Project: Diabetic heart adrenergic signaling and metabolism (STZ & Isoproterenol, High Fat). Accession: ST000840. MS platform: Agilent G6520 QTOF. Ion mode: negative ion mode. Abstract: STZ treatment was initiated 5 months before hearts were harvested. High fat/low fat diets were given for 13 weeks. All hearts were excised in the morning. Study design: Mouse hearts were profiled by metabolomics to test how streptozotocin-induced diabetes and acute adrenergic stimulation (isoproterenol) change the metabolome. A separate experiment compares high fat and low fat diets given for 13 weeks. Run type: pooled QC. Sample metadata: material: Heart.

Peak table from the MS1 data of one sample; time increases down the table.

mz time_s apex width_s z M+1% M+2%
807.097 1163 1.9e3 10 - - -
290.930 1163 1.4e3 11 - - -
464.891 1163 1.0e3 5 - - -
359.073 1164 2.2e3 28 1 31 -
391.554 1164 1.9e3 11 2 43 -
305.029 1164 9.8e2 5 - - -
172.998 1165 4.3e3 9 - - -
431.018 1165 4.2e3 10 1 13 -
422.984 1165 1.4e3 5 - - -
264.025 1165 1.3e3 8 - - -
318.961 1165 1.0e3 8 - - -
307.061 1165 9.8e2 18 - - -
111.001 1166 2.2e3 7 - - -
461.017 1166 8.6e2 4 - - -
300.964 1166 8.5e2 13 - - -
435.048 1167 2.8e3 26 - - -
513.023 1167 2.0e3 25 - - -
336.985 1167 2.0e3 13 - - -
554.091 1167 1.3e3 7 - - -
525.052 1167 1.1e3 8 - - -
541.011 1167 1.1e3 8 - - -
519.031 1168 4.2e3 8 1 20 -
481.024 1168 2.3e3 10 - - -
511.002 1168 2.2e3 7 - - -
414.960 1168 1.5e3 12 - - -
307.066 1168 9.1e2 8 - - -
526.976 1168 8.3e2 8 - - -
358.076 1169 4.5e3 29 - - -
316.964 1169 2.8e3 12 - - -
198.987 1169 2.7e3 13 - - -
168.980 1169 1.6e3 13 - - -
160.952 1169 9.6e2 20 - - -
206.057 1170 2.6e3 10 - - -
286.951 1170 2.1e3 15 - - -
266.077 1170 1.0e3 8 - - -
310.087 1170 1.0e3 12 - - -
318.966 1170 1.0e3 11 - - -
134.039 1171 2.4e3 9 - - -
959.941 1171 9.4e2 158 - - -
275.009 1171 8.9e2 9 - - -
194.896 1172 2.5e3 17 - - -
196.895 1172 8.6e2 11 - - -
664.093 1173 3.1e3 10 1 29 -
356.975 1173 2.3e3 9 - - -
564.028 1173 1.2e3 9 - - -
266.927 1174 4.1e3 8 - - -
188.952 1174 1.4e3 7 - - -
174.943 1174 1.3e3 19 - - -
272.870 1174 1.1e3 40 - - -
378.953 1174 9.5e2 8 - - -
156.936 1174 9.4e2 18 - - -
480.051 1174 8.2e2 4 - - -
118.935 1175 4.1e3 8 - - -
324.931 1175 2.6e3 13 - - -
110.978 1175 1.7e3 7 - - -
252.902 1176 3.2e3 6 - - -
134.905 1176 2.0e3 8 - - -
330.882 1176 9.8e2 8 - - -
194.898 1177 2.0e3 34 - - -
731.065 1178 1.9e3 7 1 31 -
420.977 1178 1.3e3 8 - - -
236.011 1179 3.7e3 10 - - -
478.965 1179 2.5e3 8 1 32 -
400.988 1179 1.6e3 10 - - -
386.016 1180 1.9e3 11 - - -
504.058 1180 1.4e3 11 - - -
382.976 1180 8.6e2 11 - - -
354.031 1180 8.4e2 16 - - -
272.076 1181 3.6e3 13 1 14 -
655.084 1181 3.3e3 12 1 36 17
344.996 1181 1.8e3 10 - - -
247.036 1181 1.7e3 20 - - -
661.104 1181 1.6e3 12 1 25 -
935.147 1181 1.2e3 8 1 38 -
360.969 1181 8.1e2 5 - - -
671.056 1182 2.9e3 13 1 31 23
295.080 1182 1.1e3 31 - - -
612.348 1182 9.2e2 9 - - -
354.027 1182 9.1e2 6 - - -
338.033 1184 1.1e3 12 - - -
693.038 1184 9.3e2 11 - - -
197.948 1184 8.8e2 15 - - -
198.944 1185 3.5e3 19 1 18 -
366.909 1185 2.6e3 16 1 22 -
247.033 1185 2.0e3 9 - - -
489.258 1185 1.1e3 39 - - -
290.936 1185 1.0e3 12 - - -
455.078 1186 2.5e3 11 1 21 -
280.222 1186 9.7e2 86 - - -
138.932 1187 1.0e3 29 - - -
257.913 1187 9.7e2 37 - - -
214.905 1188 1.2e3 17 - - -
196.896 1188 1.1e3 9 - - -
234.911 1189 3.3e3 12 - - -
258.908 1189 3.1e3 69 - - -
233.913 1189 3.1e3 14 - - -
210.921 1189 1.9e3 15 - - -
336.884 1189 1.6e3 15 - - -
643.094 1189 1.3e3 12 1 22 -
174.945 1189 1.3e3 14 - - -
116.950 1189 9.0e2 23 - - -
208.924 1190 4.1e3 15 - - -
292.878 1190 2.4e3 14 - - -
461.250 1190 1.7e3 11 - - -
364.873 1190 1.5e3 11 - - -
173.948 1190 1.1e3 30 - - -
214.902 1191 1.6e3 12 - - -
580.024 1191 1.5e3 9 - - -
310.887 1191 1.5e3 9 1 27 -
603.939 1191 1.2e3 53 - - -
312.892 1191 9.6e2 29 - - -
196.893 1192 1.4e3 9 - - -
447.254 1192 8.4e2 22 - - -
200.975 1195 9.4e2 10 - - -
230.986 1196 4.0e3 7 - - -
245.000 1196 3.9e3 8 1 16 -
369.024 1198 3.0e3 13 - - -
262.992 1198 1.8e3 56 - - -
423.013 1198 1.7e3 12 - - -
405.005 1198 1.5e3 15 - - -
304.047 1199 2.6e3 12 - - -
426.001 1199 2.0e3 8 - - -
192.980 1199 1.4e3 12 - - -
383.039 1199 1.1e3 9 - - -
527.985 1199 1.0e3 14 - - -
428.033 1200 3.1e3 13 1 24 -
435.048 1200 1.6e3 13 1 30 -
657.939 1200 1.2e3 9 - - -
138.972 1200 1.2e3 22 - - -
408.001 1200 1.1e3 11 - - -
447.261 1200 9.6e2 6 - - -
449.011 1200 8.2e2 14 - - -
419.971 1201 3.4e3 13 - - -
513.021 1201 1.6e3 11 - - -
737.055 1201 1.5e3 11 1 36 -
150.971 1201 1.5e3 13 - - -
390.003 1201 1.5e3 10 - - -
653.115 1201 1.3e3 11 1 38 -
1040.145 1201 1.3e3 12 1 43 -
517.014 1201 1.0e3 12 - - -
1078.104 1201 9.7e2 9 - - -
461.254 1201 9.3e2 12 - - -
305.041 1201 9.0e2 7 - - -
561.955 1202 3.7e3 12 1 35 -
450.013 1202 3.4e3 14 1 22 -
360.058 1202 3.4e3 12 - - -
753.050 1202 2.7e3 10 - - -
1062.129 1202 2.1e3 9 1 47 32
421.967 1202 1.5e3 13 - - -
730.092 1202 1.3e3 12 - - -
983.964 1202 1.2e3 172 - - -
701.080 1202 1.1e3 9 - - -
449.016 1202 9.4e2 7 - - -
383.044 1202 9.4e2 13 - - -
441.953 1202 9.2e2 11 - - -
773.034 1202 8.6e2 10 - - -
657.945 1202 8.4e2 12 - - -
704.127 1203 2.5e3 11 - - -
509.977 1203 1.5e3 13 1 38 -
372.037 1203 1.4e3 13 - - -
717.059 1203 1.2e3 11 - - -
483.975 1203 1.1e3 10 - - -
639.930 1203 1.0e3 12 - - -
516.032 1204 2.0e3 12 - - -
439.034 1204 1.1e3 10 - - -
432.001 1204 1.0e3 15 - - -
707.112 1204 9.3e2 12 - - -
576.053 1205 2.7e3 11 1 20 -
588.051 1205 1.9e3 12 - - -
813.048 1205 1.6e3 6 - - -
835.031 1205 1.0e3 5 - - -
485.973 1206 2.0e3 9 - - -
487.974 1206 1.2e3 6 - - -
604.045 1207 2.1e3 10 1 23 -
459.033 1207 1.9e3 7 - - -
601.927 1207 1.4e3 7 - - -
603.932 1207 1.4e3 10 - - -
585.952 1207 1.4e3 8 - - -
545.930 1207 1.0e3 7 - - -
529.974 1207 9.0e2 7 - - -
583.944 1207 8.5e2 6 - - -
505.977 1207 8.4e2 8 - - -
459.981 1208 3.5e3 6 - - -
565.946 1208 1.3e3 9 - - -
114.926 1209 3.1e3 9 - - -
683.924 1209 8.5e2 6 - - -
121.022 1211 3.1e3 9 - - -
1033.906 1212 2.9e3 10 1 26 15
165.010 1212 1.5e3 10 - - -
254.966 1213 2.9e3 7 - - -
428.838 1213 8.6e2 10 - - -
232.895 1214 4.3e3 27 - - -
330.868 1214 2.4e3 18 - - -
454.812 1214 1.4e3 7 - - -
318.860 1214 1.2e3 41 - - -
336.872 1215 3.3e3 38 - - -
352.843 1215 1.8e3 46 - - -
452.794 1215 9.7e2 17 - - -
428.832 1215 8.7e2 23 - - -
436.801 1216 2.3e3 25 - - -
262.887 1216 9.4e2 21 - - -
326.975 1216 8.2e2 46 - - -
450.817 1217 1.7e3 48 - - -
414.829 1217 1.3e3 12 - - -
256.894 1217 8.8e2 8 - - -
472.801 1217 8.4e2 30 - - -
158.920 1218 1.4e3 16 - - -
376.824 1218 1.4e3 29 - - -
360.862 1218 1.2e3 15 - - -
272.994 1218 8.6e2 8 - - -
394.830 1219 2.9e3 25 - - -
214.880 1219 1.6e3 32 - - -
134.916 1219 1.2e3 20 - - -
390.852 1219 1.0e3 13 - - -
412.854 1219 1.0e3 13 - - -
178.875 1220 1.3e3 14 - - -
96.963 1221 3.2e3 43 - - -
1017.936 1221 2.2e3 31 1 24 -
454.804 1222 1.6e3 24 - - -
358.863 1222 1.4e3 41 - - -
291.017 1222 1.1e3 36 - - -
505.241 1223 1.0e3 47 - - -
356.839 1224 3.0e3 27 - - -
283.252 1224 1.6e3 11 - - -
340.861 1224 1.3e3 41 - - -
514.761 1224 9.7e2 25 - - -
276.881 1225 1.2e3 8 - - -
220.888 1225 9.5e2 40 - - -
396.835 1225 8.4e2 19 - - -
356.833 1226 2.9e3 19 - - -
280.897 1226 1.1e3 10 - - -
316.864 1227 1.5e3 28 - - -
476.803 1227 1.2e3 26 - - -
175.937 1227 1.0e3 42 - - -
118.944 1228 2.5e3 53 - - -
158.922 1228 1.5e3 29 - - -
298.858 1228 1.1e3 34 - - -
241.132 1228 1.0e3 9 - - -
274.863 1230 1.2e3 17 - - -
432.805 1230 1.2e3 18 - - -
156.927 1231 2.7e3 51 - - -
297.857 1231 1.1e3 43 - - -
134.885 1231 8.4e2 12 - - -
256.889 1232 1.1e3 11 - - -
237.892 1234 1.3e3 37 - - -
258.904 1235 1.2e3 9 - - -
260.898 1235 1.1e3 52 - - -
315.867 1235 1.0e3 29 - - -
276.876 1236 1.4e3 21 - - -
196.904 1236 1.1e3 15 - - -
274.867 1236 1.0e3 13 - - -
292.870 1236 9.8e2 13 - - -
232.904 1238 3.4e3 12 - - -
238.889 1238 1.3e3 37 - - -
374.831 1239 4.5e3 38 1 17 -
178.877 1240 1.2e3 22 - - -
434.803 1241 2.2e3 16 - - -
354.835 1241 1.5e3 30 - - -
158.928 1242 1.0e3 19 - - -
256.889 1242 8.6e2 13 - - -
396.835 1242 8.3e2 8 - - -
476.810 1243 1.3e3 29 - - -
392.844 1244 1.5e3 38 - - -
292.875 1245 1.4e3 14 - - -
693.952 1245 8.2e2 55 - - -
295.867 1246 1.2e3 24 - - -
398.838 1247 1.3e3 16 - - -
178.956 1247 1.1e3 29 - - -
280.223 1248 9.3e2 85 - - -
262.992 1249 3.3e3 44 - - -
432.805 1249 1.9e3 24 - - -
338.870 1249 1.7e3 55 - - -
373.838 1250 9.2e2 10 - - -
372.841 1251 3.7e3 30 - - -
390.851 1251 3.0e3 25 1 23 -
560.047 1251 1.0e3 24 - - -
330.881 1252 2.5e3 25 1 22 -
152.918 1252 1.1e3 33 - - -
384.951 1252 9.2e2 12 - - -
194.900 1253 3.5e3 16 - - -
235.901 1253 1.8e3 45 - - -
136.932 1253 1.7e3 13 - - -
260.902 1255 9.8e2 10 - - -
259.008 1256 9.7e2 21 - - -
196.903 1258 1.4e3 18 - - -
396.846 1260 1.3e3 44 - - -
260.994 1261 1.0e3 11 - - -
156.932 1262 1.5e3 25 - - -
133.002 1262 9.9e2 30 - - -
116.945 1264 1.1e3 18 - - -
136.928 1265 2.5e3 50 - - -
461.253 1267 1.2e3 53 - - -
603.937 1267 1.2e3 125 - - -
138.931 1268 1.0e3 37 - - -
112.930 1269 1.1e3 15 - - -
293.877 1271 8.5e2 29 - - -
155.937 1273 9.0e2 40 - - -
336.882 1275 2.6e3 38 - - -
489.255 1275 8.2e2 24 - - -
233.912 1276 4.2e3 25 - - -
476.074 1276 2.0e3 9 - - -
214.904 1276 1.8e3 25 - - -
292.877 1277 3.6e3 26 - - -
310.886 1277 2.6e3 21 - - -
198.943 1277 1.8e3 30 - - -
364.873 1277 1.7e3 24 1 33 52
312.891 1277 1.2e3 10 - - -
358.105 1277 9.8e2 5 - - -
407.262 1278 1.8e3 122 - - -
122.960 1278 1.2e3 35 - - -
580.020 1278 1.1e3 19 - - -
210.920 1279 2.2e3 25 - - -
116.948 1279 1.1e3 7 - - -
509.073 1282 2.1e3 7 - - -
358.108 1282 1.9e3 7 - - -
399.990 1283 1.6e3 10 - - -
344.094 1283 1.5e3 6 - - -
138.930 1283 8.1e2 8 - - -
350.844 1284 3.8e3 8 1 32 -
116.923 1284 3.3e3 9 - - -
273.869 1284 3.2e3 7 - - -
136.883 1284 2.3e3 9 - - -
440.009 1284 2.0e3 8 - - -
247.043 1284 1.9e3 20 - - -
399.986 1284 1.5e3 6 - - -
748.023 1284 9.8e2 9 - - -
274.868 1285 1.9e3 19 - - -
261.059 1285 1.4e3 9 - - -
177.886 1285 1.2e3 9 - - -
419.991 1285 1.0e3 7 - - -
428.819 1285 8.4e2 6 - - -
732.052 1286 2.6e3 8 - - -
1058.105 1287 9.9e2 10 1 41 -
192.979 1288 1.3e3 29 - - -
581.948 1289 1.9e3 19 1 52 -
150.971 1289 1.7e3 26 - - -
747.296 1290 1.9e3 12 - - -
466.973 1291 2.8e3 26 1 20 -
407.989 1291 2.6e3 20 - - -
737.015 1291 1.0e3 19 - - -
541.079 1291 8.4e2 15 - - -
504.970 1292 3.6e3 18 1 28 -
719.024 1292 2.2e3 16 - - -
703.046 1292 1.6e3 22 - - -
484.961 1292 1.5e3 17 1 29 39
138.970 1292 1.2e3 16 - - -
761.003 1292 8.2e2 25 - - -
390.987 1293 2.6e3 29 - - -
1081.055 1293 1.7e3 18 - - -
267.060 1293 1.7e3 20 - - -
1103.032 1293 1.1e3 20 1 48 -
449.996 1293 9.1e2 30 - - -
739.022 1294 3.3e3 23 1 36 17
408.986 1294 1.3e3 18 - - -
405.986 1294 1.1e3 29 - - -
482.951 1294 8.4e2 27 - - -
1065.078 1295 4.3e3 19 1 44 26
755.009 1295 3.5e3 23 1 34 16
640.914 1295 1.6e3 17 - - -
373.020 1295 1.2e3 25 - - -
588.935 1295 1.1e3 18 - - -
450.996 1296 3.4e3 29 - - -
426.982 1296 3.1e3 16 - - -
577.037 1296 2.4e3 19 1 26 -
420.952 1296 1.7e3 27 - - -
582.950 1296 1.5e3 18 1 21 -
428.960 1296 1.4e3 10 - - -
658.924 1296 1.3e3 18 1 42 -
388.981 1296 1.1e3 19 1 29 -
229.004 1297 3.2e3 20 - - -
719.033 1297 2.3e3 23 - - -
510.960 1297 2.1e3 24 1 31 -
234.905 1297 1.8e3 24 - - -
1087.058 1297 1.7e3 18 1 36 -
528.969 1297 1.6e3 26 1 32 -
96.963 1297 1.6e3 25 - - -
247.042 1297 1.1e3 13 - - -
292.877 1297 1.0e3 9 - - -
422.945 1297 9.1e2 16 - - -
385.981 1299 2.1e3 26 - - -
432.984 1299 1.2e3 27 - - -
560.042 1299 9.0e2 17 - - -
654.100 1299 8.4e2 18 - - -
776.991 1301 1.1e3 25 - - -
451.997 1301 8.5e2 23 - - -
312.887 1301 8.1e2 8 - - -
524.925 1303 2.0e3 12 1 30 27
386.980 1303 1.5e3 30 - - -
461.257 1304 1.0e3 8 - - -
192.901 1305 2.8e3 12 - - -
159.883 1305 2.4e3 11 - - -
270.875 1305 1.4e3 15 - - -
178.879 1306 2.2e3 11 - - -
442.936 1306 1.5e3 30 - - -
177.885 1307 2.7e3 11 - - -
136.923 1307 2.1e3 6 - - -
132.892 1307 8.5e2 10 - - -
117.921 1309 1.2e3 11 - - -
332.839 1309 8.7e2 19 - - -
428.820 1310 1.5e3 12 - - -
